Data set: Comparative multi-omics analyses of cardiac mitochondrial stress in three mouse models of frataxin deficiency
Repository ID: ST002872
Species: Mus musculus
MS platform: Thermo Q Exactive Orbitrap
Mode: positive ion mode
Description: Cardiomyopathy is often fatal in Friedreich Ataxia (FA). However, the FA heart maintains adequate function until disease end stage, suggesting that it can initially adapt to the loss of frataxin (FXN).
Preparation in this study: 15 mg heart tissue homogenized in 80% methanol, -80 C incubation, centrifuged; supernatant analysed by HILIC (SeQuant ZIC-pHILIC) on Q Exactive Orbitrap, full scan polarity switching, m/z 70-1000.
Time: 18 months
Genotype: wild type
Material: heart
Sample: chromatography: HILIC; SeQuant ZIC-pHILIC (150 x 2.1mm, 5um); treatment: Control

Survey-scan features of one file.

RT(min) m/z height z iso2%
10.87 742.093 7.9e4 - -
10.87 342.044 7.3e4 - -
10.87 83.139 7.2e4 - -
10.87 294.040 6.6e4 - -
10.87 210.112 6.2e4 - -
10.87 595.167 6.1e4 - -
10.87 446.053 5.9e4 - -
10.87 690.112 5.5e4 - -
10.87 448.049 3.3e4 - -
10.87 210.079 3.0e4 - -
10.87 179.040 2.9e4 - -
10.87 564.050 2.9e4 - -
10.89 428.036 4.5e5 - -
10.89 360.149 4.0e5 - -
10.89 995.671 3.2e5 1 -
10.89 212.087 3.1e5 - -
10.89 218.150 2.4e5 - -
10.89 996.172 1.8e5 2 -
10.89 338.049 1.7e5 - -
10.89 717.060 1.5e5 - -
10.89 166.027 1.2e5 - -
10.89 204.098 1.1e5 - -
10.89 304.096 1.1e5 - -
10.89 74.012 1.0e5 - -
10.89 340.047 1.0e5 - -
10.89 719.056 9.6e4 - -
10.89 672.102 9.4e4 3 -
10.89 124.052 9.1e4 - -
10.89 435.160 8.9e4 - -
10.89 667.610 8.0e4 - -
10.89 173.021 8.0e4 - -
10.89 326.137 7.0e4 - -
10.89 213.015 6.5e4 - -
10.89 373.171 5.4e4 - -
10.89 285.046 3.4e4 - -
10.89 118.088 3.3e4 - -
10.91 239.139 4.9e5 - -
10.91 278.045 2.5e5 - -
10.91 879.170 2.0e5 1 -
10.91 469.070 1.5e5 - -
10.91 302.134 1.5e5 - -
10.91 431.119 1.2e5 - -
10.91 348.086 1.0e5 - -
10.91 228.090 1.0e5 - -
10.91 738.113 8.8e4 - -
10.91 102.091 8.1e4 - -
10.91 335.063 7.9e4 - -
10.91 336.052 6.8e4 - -
10.91 234.097 5.3e4 - -
10.91 254.019 3.1e4 - -
10.93 238.045 2.9e5 - -
10.93 137.071 2.6e5 - -
10.93 212.105 2.4e5 - -
10.93 359.192 1.7e5 - -
10.93 338.155 1.6e5 - -
10.93 346.160 1.5e5 - -
10.93 289.048 1.1e5 - -
10.93 178.071 9.8e4 - -
10.93 875.202 8.1e4 - -
10.93 284.080 7.8e4 - -
10.93 428.024 7.4e4 - -
10.93 401.214 6.4e4 - -
10.93 256.165 6.3e4 - -
10.93 149.023 5.6e4 - -
10.93 175.108 5.5e4 - -
10.93 320.037 5.3e4 - -
10.93 228.123 4.4e4 - -
10.95 133.074 3.7e5 - -
10.95 164.092 3.5e5 - -
10.95 88.039 3.1e5 - -
10.95 70.065 2.8e5 - -
10.95 276.066 2.6e5 - -
10.95 320.091 1.4e5 - -
10.95 427.151 1.3e5 - -
10.95 252.107 1.1e5 - -
10.95 212.068 7.4e4 - -
10.95 316.150 6.0e4 - -
10.95 400.243 5.7e4 - -
10.95 142.061 4.8e4 - -
10.95 107.047 2.9e4 - -
10.97 250.093 4.6e5 - -
10.97 115.086 4.4e5 - -
10.97 298.096 2.8e5 - -
10.97 133.097 2.7e5 - -
10.97 130.097 2.3e5 - -
10.97 270.108 2.0e5 - -
10.97 343.164 1.5e5 - -
10.97 112.050 1.1e5 - -
10.97 194.057 9.6e4 - -
10.97 76.076 9.5e4 - -
10.97 365.105 7.3e4 - -
10.97 359.156 6.4e4 - -
10.97 275.160 6.3e4 - -
10.97 216.086 6.2e4 - -
10.97 187.108 6.1e4 - -
10.97 231.134 4.6e4 - -
10.97 193.133 4.6e4 - -
10.97 172.169 2.8e4 - -
10.99 387.190 3.7e5 - -
10.99 160.073 2.2e5 - -
10.99 141.066 2.0e5 - -
10.99 537.222 1.8e5 1 -
10.99 158.092 1.7e5 - -
10.99 269.114 1.7e5 - -
10.99 270.148 1.1e5 - -
10.99 262.141 1.0e5 - -
10.99 123.057 8.4e4 - -
10.99 358.164 6.9e4 - -
10.99 473.119 6.1e4 - -
10.99 253.081 5.6e4 - -
10.99 420.162 5.0e4 - -
10.99 292.203 4.8e4 - -
10.99 758.220 4.3e4 - -
10.99 264.089 4.2e4 - -
11.01 637.135 2.6e5 - -
11.01 176.090 1.2e5 - -
11.01 164.074 1.2e5 - -
11.01 561.157 1.2e5 - -
11.01 318.177 5.4e4 - -
11.01 246.145 5.1e4 - -
11.01 181.028 5.0e4 - -
11.01 152.070 4.8e4 - -
11.01 127.061 4.3e4 - -
11.01 167.081 4.0e4 - -
11.01 362.101 3.5e4 - -
11.01 168.123 3.5e4 - -
11.03 176.112 4.9e5 - -
11.03 176.092 2.8e5 - -
11.03 214.059 1.6e5 - -
11.03 304.175 5.0e4 - -
11.03 207.124 4.4e4 - -
11.03 183.061 4.3e4 - -
11.03 159.099 4.2e4 - -
11.03 108.055 4.2e4 - -
11.05 545.148 1.4e5 - -
11.05 201.106 8.1e4 - -
11.05 291.702 8.1e4 - -
11.05 392.034 6.4e4 - -
11.05 228.232 5.0e4 - -
11.05 125.090 3.5e4 - -
11.05 224.083 3.3e4 - -
11.05 177.088 3.0e4 - -
11.07 523.165 2.6e5 1 -
11.07 166.097 8.1e4 - -
11.07 870.227 7.6e4 - -
11.07 176.088 7.6e4 - -
11.07 72.081 5.8e4 - -
11.07 155.081 4.3e4 - -
11.07 139.086 4.1e4 - -
11.07 136.112 3.9e4 - -
11.07 126.102 3.8e4 - -
11.07 153.066 3.3e4 - -
11.07 109.076 3.3e4 - -
11.07 169.097 3.3e4 - -
11.09 97.028 2.7e5 - -
11.09 131.081 1.0e5 - -
11.09 98.983 8.7e4 - -
11.09 718.117 7.9e4 - -
11.09 128.082 5.4e4 - -
11.09 119.035 4.4e4 - -
11.09 283.041 4.3e4 - -
11.09 176.076 3.9e4 - -
11.11 262.103 6.5e4 - -
11.11 359.168 6.5e4 - -
11.13 275.123 9.3e4 - -
11.15 348.041 3.9e5 - -
11.15 268.103 3.0e5 - -
11.15 170.092 2.8e5 - -
11.15 717.115 2.7e5 - -
11.15 167.048 2.7e5 - -
11.15 143.048 1.4e5 - -
11.15 176.128 1.2e5 - -
11.15 541.147 1.2e5 - -
11.15 221.110 7.8e4 - -
11.15 271.067 4.3e4 - -
11.15 458.181 3.1e4 - -
11.17 343.164 4.7e5 - -
11.17 97.028 4.4e5 - -
11.17 138.055 1.5e5 - -
11.17 146.117 1.2e5 - -
11.17 115.050 1.0e5 - -
11.17 77.347 4.5e4 - -
11.17 144.102 3.4e4 - -
11.19 666.131 3.5e5 1 -
11.19 77.235 3.1e5 - -
11.19 87.016 3.1e5 - -
11.19 77.234 1.2e5 - -
11.19 136.056 1.1e5 - -
11.19 180.159 8.4e4 - -
11.19 386.026 4.3e4 - -
11.21 166.026 3.4e5 - -
11.21 98.984 3.1e5 - -
11.21 635.137 1.8e5 - -
11.21 251.069 1.7e5 - -
11.21 97.040 1.5e5 - -
11.21 160.061 7.5e4 - -
11.21 87.267 3.0e4 - -
11.23 140.011 1.9e5 - -
11.23 371.055 1.0e5 - -
11.23 218.113 9.1e4 - -
